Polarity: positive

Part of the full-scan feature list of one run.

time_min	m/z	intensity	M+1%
15.47	573.513	1.5e1	-
15.47	391.287	1.0e1	-
15.47	442.445	8.1e0	-
15.48	646.627	5.3e1	-
15.48	534.491	4.8e1	-
15.48	662.642	4.7e1	-
15.48	560.512	4.1e1	-
15.48	165.992	4.1e1	-
15.48	567.564	3.2e1	-
15.48	569.586	2.2e1	-
15.48	682.625	1.4e1	-
15.49	115.965	4.7e1	-
15.49	610.615	4.4e1	-
15.49	643.594	2.1e1	-
15.49	734.735	1.6e1	-
15.50	532.483	2.9e1	-
15.50	101.006	2.7e1	-
15.50	100.961	2.5e1	-
15.50	687.653	2.1e1	-
15.50	167.990	1.4e1	-
15.50	105.956	1.4e1	-
15.50	102.509	9.6e0	-
15.51	592.573	6.3e1	-
15.51	634.621	6.0e1	-
15.51	507.265	5.7e1	-
15.51	510.499	4.6e1	-
15.51	596.598	4.6e1	-
15.51	581.575	3.4e1	-
15.51	595.588	3.0e1	-
15.51	656.594	2.1e1	-
15.51	499.505	1.7e1	-
15.52	620.605	5.0e1	-
15.52	650.643	4.6e1	-
15.52	605.573	3.3e1	-
15.52	623.640	2.4e1	-
15.53	524.517	6.3e1	-
15.53	616.569	4.8e1	-
15.53	635.616	3.5e1	-
15.53	649.648	3.0e1	-
15.53	702.681	2.2e1	-
15.53	639.667	1.9e1	-
15.53	497.474	1.8e1	-
15.53	314.265	1.6e1	-
15.53	101.964	1.5e1	-
15.53	125.966	1.4e1	-
15.53	117.964	1.3e1	-
15.53	124.965	1.1e1	-
15.53	185.983	8.0e0	-
15.53	608.602	5.8e1	-
15.53	526.528	5.0e1	-
15.53	651.636	2.6e1	-
15.53	645.605	2.3e1	-
15.53	485.278	1.9e1	-
15.53	113.516	1.3e1	-
15.53	224.990	1.0e1	-
15.54	539.530	2.5e1	-
15.54	559.504	2.0e1	-
15.54	137.971	1.4e1	-
15.54	698.634	1.2e1	-
15.55	186.978	5.5e1	-
15.55	646.615	4.3e1	-
15.55	506.470	2.6e1	-
15.55	587.539	2.3e1	-
15.55	541.201	2.3e1	-
15.55	514.526	2.3e1	-
15.55	102.124	1.6e1	-
15.55	500.525	1.5e1	-
15.55	490.445	1.4e1	-
15.56	524.506	5.5e1	-
15.56	602.554	4.6e1	58
15.56	512.511	4.1e1	-
15.56	600.549	3.5e1	-
15.56	498.504	3.5e1	-
15.56	617.579	2.8e1	-
15.56	661.636	2.3e1	-
15.56	136.020	1.7e1	-
15.57	182.964	6.0e1	-
15.57	526.520	4.7e1	-
15.57	520.488	3.5e1	-
15.57	100.957	1.9e1	-
15.57	585.501	1.6e1	-
15.58	548.515	6.2e1	-
15.58	588.545	4.7e1	-
15.58	525.521	3.1e1	-
15.58	138.974	2.7e1	-
15.58	535.511	2.5e1	-
15.58	101.967	1.5e1	-
15.58	508.273	1.5e1	-
15.58	156.991	1.3e1	-
15.58	742.665	1.2e1	-
15.58	636.633	5.7e1	-
15.58	610.626	4.8e1	-
15.58	609.602	3.8e1	-
15.58	575.534	3.0e1	-
15.58	631.584	2.6e1	-
15.58	555.565	2.2e1	-
15.58	499.495	1.6e1	-
15.58	467.262	1.2e1	-
15.58	105.954	8.2e0	-
15.59	632.605	5.2e1	-
15.59	624.623	4.8e1	-
15.59	510.504	4.7e1	-
15.59	662.661	4.2e1	-
15.59	607.599	3.9e1	-
15.59	551.530	3.6e1	-
15.59	700.673	2.2e1	-
15.59	470.474	1.9e1	-
15.59	443.336	1.7e1	-
15.59	117.961	1.7e1	-
15.60	582.585	5.5e1	41
15.60	652.651	3.8e1	-
15.60	629.588	2.0e1	-
15.60	357.260	1.7e1	-
15.60	705.709	1.4e1	-
15.61	586.534	3.6e1	-
15.61	494.470	2.9e1	-
15.61	541.544	2.7e1	-
15.61	511.501	2.0e1	-
15.61	497.478	1.7e1	-
15.62	562.531	6.3e1	-
15.62	618.589	5.4e1	-
15.62	648.637	4.7e1	-
15.62	650.655	4.2e1	-
15.62	245.878	3.9e1	-
15.62	549.511	3.1e1	-
15.62	635.622	2.9e1	-
15.62	165.992	2.5e1	-
15.62	691.680	2.1e1	-
15.62	693.723	1.5e1	-
15.63	223.990	3.9e1	23
15.63	413.272	2.2e1	-
15.63	438.371	1.1e1	-
15.64	561.507	2.5e1	-
15.64	136.019	1.5e1	-
15.64	724.663	1.5e1	-
15.64	624.636	5.2e1	-
15.64	676.662	4.8e1	-
15.64	574.518	4.6e1	-
15.64	619.594	3.0e1	-
15.64	506.456	2.4e1	-
15.64	495.473	1.7e1	-
15.64	708.494	9.1e0	-
15.65	632.614	5.4e1	-
15.65	534.501	5.1e1	-
15.65	637.622	3.7e1	-
15.65	528.548	3.0e1	-
15.65	672.642	2.7e1	-
15.65	927.232	2.0e1	-
15.65	732.721	1.7e1	-
15.65	519.467	1.6e1	-
15.66	565.547	4.4e1	-
15.66	660.633	4.3e1	-
15.66	453.785	2.5e1	-
15.66	521.474	2.1e1	-
15.66	718.722	1.9e1	-
15.66	473.353	1.1e1	-
15.67	606.583	6.3e1	-
15.67	603.568	3.0e1	-
15.67	665.676	2.6e1	-
15.67	482.467	2.3e1	-
15.67	689.663	2.0e1	-
15.68	614.566	4.2e1	-
15.68	642.597	3.4e1	-
15.68	572.516	3.0e1	-
15.68	525.518	2.7e1	-
15.68	661.620	2.4e1	-
15.68	677.675	2.3e1	-
15.68	518.474	2.2e1	-
15.68	707.719	1.9e1	-
15.68	507.468	1.6e1	-
15.68	102.128	1.5e1	-
15.69	622.626	6.1e1	-
15.69	536.517	5.8e1	-
15.69	614.552	4.9e1	-
15.69	553.547	4.9e1	-
15.69	577.545	4.1e1	-
15.69	546.507	2.8e1	-
15.69	609.612	3.7e1	-
15.69	142.989	3.1e1	-
15.69	716.692	3.1e1	-
15.69	575.529	2.8e1	-
15.69	601.543	2.6e1	-
15.70	538.524	6.0e1	-
15.70	429.408	4.2e1	-
15.71	551.531	3.6e1	-
15.71	675.655	2.8e1	-
15.71	547.499	2.4e1	-
15.71	241.883	1.6e1	-
15.72	560.515	4.8e1	-
15.72	628.576	3.3e1	-
15.72	245.883	3.2e1	-
15.72	142.993	2.9e1	-
15.72	284.911	2.8e1	-
15.72	217.107	1.1e1	-
15.73	508.483	4.3e1	-
15.73	623.611	3.7e1	-
15.73	586.519	3.3e1	-
15.73	698.655	2.2e1	-
15.73	573.513	2.1e1	-
15.73	484.484	2.1e1	-
